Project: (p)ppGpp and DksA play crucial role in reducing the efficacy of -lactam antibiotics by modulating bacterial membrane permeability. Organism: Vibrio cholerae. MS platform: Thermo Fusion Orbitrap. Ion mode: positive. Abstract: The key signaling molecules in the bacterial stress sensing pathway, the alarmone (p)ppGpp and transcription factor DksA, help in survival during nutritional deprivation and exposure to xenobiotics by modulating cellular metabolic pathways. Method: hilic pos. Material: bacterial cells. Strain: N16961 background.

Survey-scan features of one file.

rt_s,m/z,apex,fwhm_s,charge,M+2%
380,320.975,7.1e4,20,-,-
380,106.050,6.6e4,9,-,-
380,329.003,5.0e4,12,-,-
380,364.065,4.7e4,9,-,-
380,244.129,4.6e4,7,-,-
380,219.005,4.1e4,7,-,-
380,237.016,3.7e4,9,-,-
380,517.012,3.0e4,5,-,-
380,679.065,2.7e4,5,-,-
380,641.109,2.6e4,7,-,-
380,634.935,2.4e4,14,-,-
380,112.051,2.4e4,12,-,-
380,589.034,1.8e4,9,-,-
380,501.038,1.7e4,5,-,-
380,145.050,1.7e4,11,-,-
380,618.961,1.4e4,14,-,-
380,87.055,1.3e4,9,-,-
380,626.989,1.3e4,11,-,-
380,229.011,1.0e4,14,-,-
380,492.931,9.8e3,12,-,-
380,171.005,6.3e3,11,-,-
382,581.005,3.4e4,12,-,-
382,543.049,3.3e4,11,-,-
382,556.322,3.0e4,11,2,-
382,366.080,2.8e4,7,-,-
382,268.085,2.6e4,7,-,-
382,503.056,2.6e4,9,-,-
382,393.091,2.5e4,7,-,-
382,175.108,2.3e4,9,-,-
382,331.054,2.2e4,9,-,-
382,230.114,2.1e4,7,-,-
382,403.230,2.0e4,11,-,-
382,819.052,1.5e4,7,-,-
382,857.008,1.4e4,9,-,-
382,491.056,1.3e4,9,-,-
382,417.246,1.2e4,7,-,-
382,140.995,8.4e3,11,-,-
382,252.144,8.2e3,18,-,-
382,176.093,6.5e3,50,-,-
382,315.253,6.2e3,57,-,-
383,552.005,6.6e4,9,-,-
383,168.077,5.1e4,9,-,-
383,260.053,3.9e4,12,-,-
383,536.031,2.9e4,7,-,-
383,259.021,2.1e4,16,-,-
383,260.197,2.1e4,5,-,-
383,649.982,1.9e4,7,-,-
383,276.048,1.7e4,11,-,-
383,297.217,1.6e4,30,-,-
383,242.042,1.1e4,12,-,-
383,113.071,1.0e4,18,-,-
383,200.032,9.9e3,23,-,-
383,85.029,7.5e3,9,-,-
383,112.076,6.7e3,53,-,-
385,110.071,4.7e4,9,-,-
385,276.001,4.6e4,9,-,-
385,291.048,3.7e4,12,-,-
385,389.952,3.3e4,7,-,-
385,375.224,2.4e4,12,-,-
385,427.908,2.4e4,7,-,-
385,293.973,2.0e4,7,-,-
385,411.934,1.6e4,7,-,-
385,373.978,1.5e4,7,-,-
385,525.885,1.4e4,7,-,-
385,509.911,1.1e4,7,-,-
385,241.011,9.5e3,14,-,-
385,70.065,6.9e3,37,-,-
387,418.952,4.2e4,14,-,-
387,291.130,3.7e4,7,-,-
387,570.859,2.6e4,11,-,-
387,108.056,2.2e4,30,-,-
387,484.202,1.8e4,7,-,-
387,436.924,1.5e4,12,-,-
387,474.880,1.4e4,16,-,-
387,361.245,1.2e4,14,-,-
387,668.836,1.2e4,11,-,-
387,194.033,1.2e4,12,-,-
387,216.027,1.2e4,9,-,-
387,298.009,7.4e3,12,-,-
387,82.053,5.3e3,16,-,-
389,111.055,5.9e4,39,-,-
389,472.882,5.3e4,20,-,-
389,429.138,4.7e4,7,-,-
389,456.908,3.4e4,21,-,-
389,608.815,2.1e4,12,-,-
389,554.885,2.0e4,14,-,-
389,525.260,1.9e4,7,-,-
389,592.841,1.8e4,12,-,-
389,690.818,1.2e4,14,-,-
389,428.037,1.2e4,44,-,-
389,676.945,1.2e4,9,-,-
389,417.198,1.1e4,7,-,-
389,728.773,9.5e3,7,-,-
389,706.792,9.3e3,14,-,-
389,546.814,7.7e3,12,-,-
389,230.042,6.7e3,16,-,-
389,530.841,6.4e3,11,-,-
389,358.931,5.9e3,9,-,-
389,216.928,5.9e3,12,-,-
389,125.107,5.7e3,37,-,-
